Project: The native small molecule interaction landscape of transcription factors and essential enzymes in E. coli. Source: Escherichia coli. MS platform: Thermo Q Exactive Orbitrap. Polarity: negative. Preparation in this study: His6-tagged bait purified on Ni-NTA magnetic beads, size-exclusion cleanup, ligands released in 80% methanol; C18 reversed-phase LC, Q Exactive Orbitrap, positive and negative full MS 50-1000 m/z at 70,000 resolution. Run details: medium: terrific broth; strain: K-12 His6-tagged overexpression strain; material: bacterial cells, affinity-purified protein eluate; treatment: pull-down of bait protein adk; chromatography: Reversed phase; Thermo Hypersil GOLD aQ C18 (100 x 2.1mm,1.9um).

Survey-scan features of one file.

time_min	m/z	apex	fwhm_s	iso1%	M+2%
1.03	123.901	5.1e5	40	-	-
1.03	109.996	5.1e5	7	-	-
1.03	182.988	4.7e5	12	-	-
1.03	353.886	4.4e5	5	-	-
1.03	563.818	4.4e5	5	-	-
1.03	394.851	3.9e5	19	-	-
1.03	248.895	3.3e5	5	-	-
1.03	222.915	2.9e5	5	-	-
1.03	389.913	2.5e5	6	-	-
1.03	198.983	2.2e5	6	-	-
1.03	151.039	1.9e5	7	-	-
1.05	215.961	1.8e6	10	-	-
1.05	670.755	8.1e5	15	-	-
1.05	121.028	6.9e5	12	-	-
1.05	776.718	6.8e5	14	-	-
1.05	112.984	5.7e5	14	-	-
1.05	988.645	5.3e5	14	-	-
1.05	127.000	3.7e5	10	-	-
1.05	629.790	3.7e5	8	-	-
1.05	735.755	3.5e5	10	-	-
1.05	841.718	3.4e5	9	-	-
1.05	669.782	3.1e5	5	-	-
1.05	675.769	2.7e5	12	-	-
1.05	451.923	2.6e5	5	-	-
1.05	242.176	2.3e5	8	-	-
1.05	132.028	2.2e5	6	-	-
1.07	135.044	9.8e6	7	9	-
1.07	252.965	3.6e6	9	-	-
1.07	143.106	1.7e6	8	-	-
1.07	423.929	1.1e6	7	-	-
1.07	157.122	9.4e5	21	-	-
1.07	277.985	8.8e5	8	-	-
1.07	269.969	6.1e5	10	-	-
1.07	335.941	6.0e5	9	-	-
1.07	343.957	5.2e5	7	-	-
1.07	237.993	4.8e5	8	-	-
1.07	695.759	4.6e5	14	-	-
1.07	469.171	3.3e5	5	-	-
1.07	338.930	3.2e5	9	-	-
1.07	609.788	2.8e5	14	-	-
1.07	272.958	2.7e5	12	-	-
1.07	781.733	2.6e5	12	-	-
1.07	169.032	2.5e5	5	-	-
1.07	768.734	2.4e5	13	-	-
1.07	907.687	2.4e5	10	-	-
1.07	780.239	2.3e5	10	-	-
1.07	622.786	2.2e5	10	-	-
1.09	187.966	5.1e6	13	-	-
1.09	318.937	3.5e6	9	-	-
1.09	358.930	3.5e6	8	-	-
1.09	424.901	2.9e6	8	-	-
1.09	255.954	2.5e6	10	-	-
1.09	321.925	2.2e6	9	-	-
1.09	361.918	2.1e6	9	-	-
1.09	464.894	2.1e6	8	-	-
1.09	427.889	1.8e6	10	-	-
1.09	530.865	1.8e6	7	-	-
1.09	570.858	1.4e6	7	-	-
1.09	636.830	1.1e6	7	-	-
1.09	383.936	9.9e5	8	-	-
1.09	426.917	9.6e5	8	-	-
1.09	848.759	8.7e5	6	-	-
1.09	573.847	8.0e5	8	-	-
1.09	150.961	7.9e5	15	-	-
1.09	386.925	7.8e5	8	-	-
1.09	676.822	7.6e5	6	-	-
1.09	489.900	7.6e5	7	-	-
1.09	147.973	7.5e5	9	-	-
1.09	639.819	7.4e5	7	-	-
1.09	168.972	7.3e5	22	-	-
1.09	742.795	7.2e5	7	-	-
1.09	492.889	7.0e5	8	-	-
1.09	398.922	7.0e5	9	-	-
1.09	324.914	6.9e5	12	-	-
1.09	679.811	6.6e5	7	-	-
1.09	745.784	6.5e5	7	-	-
1.09	333.923	6.3e5	10	-	-
1.09	375.934	6.3e5	9	-	-
1.09	258.942	5.8e5	14	-	-
1.09	218.949	5.8e5	14	-	-
1.09	529.893	5.7e5	7	-	-
1.09	229.977	5.6e5	10	-	-
1.09	730.777	4.8e5	7	-	-
1.09	292.958	4.7e5	8	-	-
1.09	532.882	4.6e5	8	-	-
1.09	167.019	4.4e5	14	-	-
1.09	595.864	3.9e5	5	-	-
1.09	232.965	3.6e5	9	-	-
1.09	438.914	3.6e5	7	-	-
1.09	463.921	3.4e5	5	-	-
1.09	598.853	3.4e5	5	-	-
1.09	115.075	3.2e5	15	-	-
1.09	638.847	3.1e5	5	-	-
1.09	378.922	3.1e5	10	-	-
1.09	547.870	2.8e5	7	-	-
1.09	271.949	2.8e5	8	-	-
1.09	154.993	2.6e5	10	-	-
1.09	280.973	2.6e5	5	-	-
1.09	785.775	2.5e5	7	-	-
1.11	293.931	9.5e6	10	3	-
1.11	359.902	9.1e6	9	4	3
1.11	399.895	7.0e6	9	-	-
1.11	465.866	5.7e6	9	5	-
1.11	227.958	5.5e6	12	-	-
1.11	296.919	4.3e6	17	-	-
1.11	190.954	4.2e6	23	-	-
1.11	505.859	4.0e6	9	-	-
1.11	253.938	3.1e6	12	-	-
1.11	571.831	2.8e6	8	-	-
1.11	611.823	2.1e6	8	-	-
1.11	823.752	1.8e6	7	-	-
1.11	783.759	1.7e6	7	-	-
1.11	677.795	1.7e6	8	-	-
1.11	574.819	1.6e6	12	-	-
1.11	717.788	1.5e6	8	-	-
1.11	467.882	1.4e6	9	-	-
1.11	680.783	1.2e6	8	-	-
1.11	771.256	1.1e6	6	-	-
1.11	176.975	1.1e6	12	-	-
1.11	171.138	1.1e6	10	-	-
1.11	533.854	1.0e6	9	-	-
1.11	376.906	9.7e5	12	-	-
1.11	751.259	9.6e5	8	47	29
1.11	718.274	9.6e5	7	-	-
1.11	995.688	9.2e5	6	-	-
1.11	998.674	8.9e5	8	-	-
1.11	318.951	8.8e5	10	-	-
1.11	252.979	8.6e5	9	-	-
1.11	270.942	8.2e5	15	-	-
1.11	851.746	8.2e5	6	-	-
1.11	824.238	8.2e5	6	-	-
1.11	698.277	7.8e5	7	-	-
1.11	804.241	7.7e5	6	48	-
1.11	212.986	7.3e5	10	-	-
1.11	911.700	7.2e5	8	-	-
1.11	889.723	7.0e5	7	-	-
1.11	121.031	6.5e5	14	-	-
1.11	1144.631	5.9e5	8	-	-
1.11	963.187	5.4e5	5	-	-
1.11	964.683	5.4e5	7	-	-
1.11	441.905	5.2e5	8	-	-
1.11	910.206	5.0e5	6	-	-
1.11	364.906	4.9e5	13	-	-
1.11	278.958	4.9e5	10	-	-
1.11	1035.680	4.8e5	7	-	-
1.11	673.794	4.7e5	6	-	-
1.11	1017.665	4.6e5	6	-	-
1.11	706.779	4.5e5	6	-	-
1.11	732.271	4.5e5	6	-	-
1.11	430.878	4.5e5	13	-	-
1.11	481.899	4.4e5	9	-	-
1.11	803.754	4.3e5	6	-	-
1.11	957.712	4.2e5	6	-	-
1.11	1141.644	4.2e5	6	-	-
1.11	877.220	4.1e5	6	-	-
1.11	785.253	4.0e5	5	-	-
1.11	1082.658	4.0e5	6	-	-
1.11	983.184	3.9e5	7	-	-
1.11	836.743	3.8e5	9	-	-
1.11	726.777	3.8e5	7	-	-
1.11	1070.647	3.7e5	6	-	-
1.11	812.741	3.6e5	8	-	-
1.11	429.905	3.6e5	8	-	-
1.11	1226.592	3.5e5	6	-	-
1.11	601.805	3.5e5	12	-	-
1.11	794.745	3.5e5	6	-	-
1.11	930.202	3.4e5	6	-	-
1.11	1354.546	3.4e5	6	-	-
1.11	244.963	3.4e5	14	-	-
1.11	733.766	3.3e5	7	-	-
1.11	855.724	3.3e5	7	-	-
1.11	536.842	3.1e5	12	-	-
1.11	216.968	3.1e5	12	-	-
1.11	942.707	3.0e5	5	-	-
1.11	1085.630	2.9e5	9	-	-
1.11	822.054	2.8e5	7	-	-
1.11	1182.606	2.7e5	6	-	-
1.11	645.295	2.7e5	7	-	-
1.11	401.910	2.4e5	7	-	-
1.11	1250.595	2.4e5	7	-	-
1.11	128.979	2.4e5	12	-	-
1.11	587.863	2.4e5	6	-	-
1.11	540.822	2.4e5	13	-	-
1.11	734.792	2.3e5	7	-	-
1.11	727.256	2.3e5	7	-	-
1.11	834.716	2.2e5	9	-	-
1.11	694.801	2.1e5	8	-	-
1.11	626.810	2.1e5	10	-	-
1.11	295.945	2.0e5	7	-	-
1.11	1191.593	1.9e5	9	-	-
1.11	490.886	1.9e5	8	-	-
1.12	400.867	2.8e7	15	4	1
1.12	334.896	2.2e7	19	4	2
1.12	612.796	1.4e7	12	13	-
1.12	824.724	1.2e7	8	16	9
1.12	268.924	1.2e7	22	-	-
1.12	440.860	9.9e6	16	5	-
1.12	718.760	9.8e6	8	20	12
1.12	930.689	7.7e6	9	20	10
1.12	546.824	7.7e6	13	6	-
1.12	347.885	7.4e6	14	-	-
1.12	506.831	6.7e6	16	7	-
1.12	665.778	5.7e6	8	32	-
1.12	122.966	5.5e6	25	-	-
1.12	685.774	5.1e6	7	12	-
1.12	632.792	4.8e6	7	8	-
1.12	652.788	4.8e6	10	16	37
1.12	738.757	4.5e6	7	13	-
1.12	362.891	4.3e6	14	-	-
1.12	559.813	3.9e6	7	27	-
1.12	1036.652	3.9e6	7	22	15
1.12	771.742	3.9e6	7	34	-
1.12	791.738	3.5e6	7	13	-
1.12	256.926	3.1e6	21	-	-
1.12	758.753	2.9e6	12	26	29
1.12	402.883	2.9e6	15	-	-
1.12	844.720	2.8e6	7	16	-
1.12	877.706	2.4e6	7	38	-
1.12	908.705	2.4e6	8	18	11
1.12	897.703	2.4e6	7	11	-
1.12	468.854	2.3e6	15	-	-
1.12	480.852	2.2e6	16	-	-
1.12	1014.669	2.1e6	7	18	13
1.12	579.809	2.1e6	8	-	-
1.12	184.967	2.1e6	35	-	-
1.12	802.740	2.1e6	7	-	-
1.12	166.956	2.0e6	22	-	-
1.12	312.914	1.9e6	22	-	-
1.12	950.684	1.9e6	6	16	-
1.12	646.790	1.8e6	7	-	-
1.12	699.772	1.8e6	6	18	-
1.12	140.977	1.8e6	29	-	-
1.12	508.848	1.7e6	13	-	-
1.12	144.974	1.6e6	13	-	-
1.12	983.670	1.6e6	7	39	-
1.12	970.679	1.6e6	7	24	23
1.12	860.045	1.5e6	5	-	-
1.12	230.947	1.4e6	20	-	-
1.12	873.377	1.3e6	6	-	-
1.12	204.970	1.3e6	15	-	-
1.12	752.753	1.3e6	8	26	23
1.12	789.402	1.3e6	7	-	-
1.12	453.849	1.3e6	13	-	-
1.12	683.438	1.3e6	5	-	-
1.12	1116.637	1.3e6	8	-	-
1.12	754.081	1.3e6	6	-	-
1.12	767.413	1.2e6	6	-	-
1.12	1142.615	1.2e6	7	35	-
1.12	1056.647	1.2e6	7	-	-
1.12	864.716	1.1e6	10	34	43
1.12	666.280	1.1e6	7	25	-
1.12	1089.634	1.1e6	7	26	-
1.12	310.935	1.1e6	13	-	-
1.12	1003.667	1.1e6	8	-	-
1.12	613.297	1.1e6	6	-	-
1.12	838.055	1.1e6	7	-	-
1.12	614.813	1.1e6	10	-	-
1.12	805.736	1.0e6	6	-	-
1.12	719.261	9.7e5	6	33	-
1.12	526.828	9.7e5	9	-	-
1.12	786.749	9.5e5	8	-	-
1.12	555.807	9.4e5	16	34	-
1.12	732.091	9.2e5	7	-	-
1.12	895.367	9.2e5	6	-	-
1.12	858.718	9.1e5	7	-	-
1.12	767.735	9.1e5	10	-	-
1.12	714.753	9.0e5	14	45	-
1.12	692.781	8.7e5	12	-	-
1.12	686.275	8.4e5	8	71	-
1.12	368.383	8.2e5	15	58	-
1.12	1001.332	8.1e5	5	-	-
1.12	979.341	8.0e5	6	-	-
1.12	944.019	8.0e5	6	-	-
1.12	633.293	7.4e5	7	50	-
1.12	416.899	7.3e5	13	-	-
1.12	825.395	7.3e5	5	-	-
1.12	739.256	7.1e5	8	80	-
1.12	966.009	7.1e5	7	-	-
1.12	1109.629	7.0e5	7	-	-
1.12	314.899	6.9e5	15	-	-
1.12	696.775	6.9e5	8	-	-
1.12	1248.581	6.9e5	7	-	-
1.12	820.717	6.7e5	14	28	-
1.12	873.702	6.5e5	9	-	-
1.12	979.667	6.5e5	8	-	-
1.12	800.722	6.3e5	14	65	-
1.12	1049.984	6.1e5	3	-	-
1.12	1098.653	6.1e5	8	-	-
1.12	1120.629	6.1e5	6	-	-
1.12	772.243	6.0e5	7	48	-
1.12	845.220	5.7e5	7	76	-
1.12	482.871	5.5e5	12	-	-
1.12	892.710	5.5e5	8	-	-
1.12	789.735	5.4e5	7	87	-
1.12	906.685	5.3e5	14	-	-
1.12	560.315	5.3e5	9	-	-
1.12	1037.154	5.2e5	6	166	-
1.12	593.807	5.1e5	9	-	-
1.12	959.667	5.1e5	9	-	-
1.12	1162.609	4.9e5	10	-	-
1.12	853.703	4.8e5	14	56	-
1.12	898.204	4.8e5	7	56	-
1.12	705.771	4.7e5	5	-	-
1.12	825.225	4.7e5	8	-	-
1.12	1215.596	4.7e5	7	-	-
1.12	1085.304	4.6e5	5	-	-
1.12	926.680	4.6e5	12	43	-
1.12	1195.597	4.6e5	6	-	-
1.12	895.698	4.5e5	7	138	-
1.12	984.172	4.4e5	6	141	-
1.12	808.721	4.4e5	7	-	-
1.12	1288.572	4.4e5	7	-	-
1.12	878.208	4.3e5	8	-	-
1.12	707.768	4.3e5	10	-	-
1.12	838.390	4.2e5	5	-	-
1.12	522.864	4.2e5	10	-	-
1.12	1076.643	4.2e5	7	-	-
1.12	792.238	4.2e5	8	110	-
1.12	813.733	4.1e5	7	-	-
1.12	749.762	4.1e5	7	59	-
1.12	683.772	4.1e5	8	-	-
1.12	951.184	4.0e5	6	73	-
1.12	588.835	4.0e5	9	-	-
1.12	860.380	3.8e5	6	150	-
1.12	1032.644	3.8e5	9	-	-
1.12	857.375	3.8e5	9	-	-
1.12	909.033	3.7e5	3	-	-
1.12	918.706	3.7e5	6	-	-
1.12	1004.168	3.5e5	5	-	-
1.12	267.951	3.5e5	10	-	-
1.12	1078.643	3.5e5	7	-	-
1.12	931.190	3.3e5	7	-	-
1.12	590.814	3.2e5	17	-	-
1.12	1104.635	3.2e5	9	-	-
1.12	1090.135	3.2e5	7	91	-
1.12	343.896	3.1e5	19	-	-
1.12	879.364	3.1e5	12	-	-
1.12	647.291	3.1e5	5	-	-
1.12	242.947	3.1e5	10	-	-
1.12	931.360	3.1e5	7	-	-
1.12	844.043	3.0e5	9	-	-
1.12	928.018	3.0e5	9	-	-
1.12	282.940	3.0e5	9	-	-
1.12	779.758	2.9e5	5	78	-
1.12	700.273	2.9e5	6	115	-
1.12	914.687	2.9e5	10	-	-
1.12	1268.574	2.8e5	8	-	-
1.12	804.744	2.7e5	7	138	-
1.12	470.871	2.7e5	12	-	-
1.12	811.734	2.7e5	6	93	-
1.12	1013.652	2.6e5	10	-	-
1.12	833.744	2.6e5	8	-	-
1.12	156.954	2.5e5	7	-	-
1.12	336.912	2.5e5	16	-	-
1.12	1222.599	2.4e5	8	-	-
1.12	444.894	2.4e5	10	-	-
1.12	800.764	2.4e5	8	-	-
1.12	567.829	2.4e5	12	-	-
1.12	628.828	2.3e5	9	-	-
1.12	642.806	2.3e5	6	-	-
1.12	966.344	2.2e5	6	184	-
1.12	1065.630	2.2e5	14	-	-
1.12	831.726	2.1e5	9	-	-
1.12	1191.268	2.1e5	6	-	-
1.12	1138.609	2.1e5	12	-	-
1.12	576.835	2.0e5	6	-	-
1.14	367.881	9.1e6	14	5	-
1.14	294.903	7.4e6	21	4	-
1.14	188.938	4.5e6	27	-	-
1.14	641.775	1.0e6	15	33	-
1.14	694.757	9.9e5	14	-	-
1.14	401.369	9.3e5	13	-	-
1.14	747.739	9.1e5	14	58	-
1.14	661.771	8.3e5	14	37	-
1.14	484.849	7.2e5	15	-	-
1.14	348.387	6.1e5	14	-	-
1.14	608.789	5.4e5	16	-	-
1.14	387.878	4.6e5	10	-	-
1.14	588.793	4.2e5	14	-	-
1.14	728.752	3.3e5	9	-	-
1.14	408.883	3.2e5	10	-	-
1.14	381.879	2.9e5	14	-	-
1.14	134.972	2.5e5	12	-	-
1.14	246.942	2.3e5	9	-	-
1.16	228.931	1.9e7	25	-	-
1.16	162.959	1.7e7	27	-	-
1.16	354.892	3.5e5	13	-	-
1.16	230.935	3.3e5	20	-	-
1.16	270.920	2.3e5	9	-	-
1.16	230.927	2.0e5	19	-	-
1.18	171.959	2.2e5	21	-	-
1.18	164.954	2.2e5	25	-	-
1.20	272.921	3.7e5	29	-	-
1.20	277.924	3.1e5	21	-	-
1.20	376.864	2.7e5	15	-	-
1.20	269.927	2.6e5	23	-	-
1.20	248.894	2.3e5	13	-	-
1.22	202.952	1.3e6	26	-	-
1.22	229.934	5.0e5	22	-	-
1.22	460.823	2.5e5	10	-	-
